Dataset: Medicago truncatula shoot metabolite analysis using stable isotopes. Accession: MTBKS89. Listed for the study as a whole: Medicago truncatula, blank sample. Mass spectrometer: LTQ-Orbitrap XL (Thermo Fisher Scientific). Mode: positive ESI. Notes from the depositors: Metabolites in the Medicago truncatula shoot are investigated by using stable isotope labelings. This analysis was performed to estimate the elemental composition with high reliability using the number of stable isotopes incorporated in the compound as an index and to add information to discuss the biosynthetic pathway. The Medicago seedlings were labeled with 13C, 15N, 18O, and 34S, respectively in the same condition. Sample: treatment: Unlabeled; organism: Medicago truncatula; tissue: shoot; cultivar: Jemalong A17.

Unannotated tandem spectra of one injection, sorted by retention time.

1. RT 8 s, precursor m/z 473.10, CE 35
* 435.00 -> 1.00

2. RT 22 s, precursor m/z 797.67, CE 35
* 240.21 -> 1.00

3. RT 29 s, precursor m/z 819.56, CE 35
* 762.64 -> 1.00

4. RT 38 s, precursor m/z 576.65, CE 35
* 539.55 -> 1.00

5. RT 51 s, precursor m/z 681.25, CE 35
* 491.56 -> 1.00

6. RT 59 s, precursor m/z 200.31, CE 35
* 63.07 -> 1.00

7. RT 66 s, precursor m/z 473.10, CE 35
* 298.65 -> 1.00

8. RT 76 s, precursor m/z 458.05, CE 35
* 124.11 -> 1.00
* 237.66 -> 0.68

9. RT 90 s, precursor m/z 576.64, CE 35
* 302.39 -> 1.00

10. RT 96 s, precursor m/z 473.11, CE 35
* 269.48 -> 1.00

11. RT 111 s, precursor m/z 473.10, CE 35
* 397.52 -> 1.00

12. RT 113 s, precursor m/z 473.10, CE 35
* 315.49 -> 1.00

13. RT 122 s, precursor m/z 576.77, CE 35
* 273.64 -> 1.00

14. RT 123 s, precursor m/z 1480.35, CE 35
* 1420.93 -> 1.00

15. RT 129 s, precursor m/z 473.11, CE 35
* 328.59 -> 1.00

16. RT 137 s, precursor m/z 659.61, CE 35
* 372.24 -> 1.00

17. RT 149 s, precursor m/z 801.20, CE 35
* 353.04 -> 1.00

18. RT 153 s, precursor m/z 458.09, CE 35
* 449.94 -> 1.00

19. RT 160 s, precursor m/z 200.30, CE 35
* 103.88 -> 1.00

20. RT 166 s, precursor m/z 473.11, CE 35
* 355.34 -> 1.00

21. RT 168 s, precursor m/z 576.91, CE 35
* 393.97 -> 1.00

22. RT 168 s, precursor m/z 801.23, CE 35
* 597.13 -> 1.00

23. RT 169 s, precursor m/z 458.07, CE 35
* 356.39 -> 1.00

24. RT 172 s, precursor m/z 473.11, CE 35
* 323.80 -> 1.00

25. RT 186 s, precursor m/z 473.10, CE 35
* 364.17 -> 1.00

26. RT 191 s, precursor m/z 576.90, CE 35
* 272.92 -> 1.00

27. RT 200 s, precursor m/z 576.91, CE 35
* 208.99 -> 1.00

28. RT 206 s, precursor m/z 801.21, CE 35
* 705.00 -> 1.00

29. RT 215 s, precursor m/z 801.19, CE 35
* 710.74 -> 1.00

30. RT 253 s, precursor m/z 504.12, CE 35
* 196.29 -> 1.00
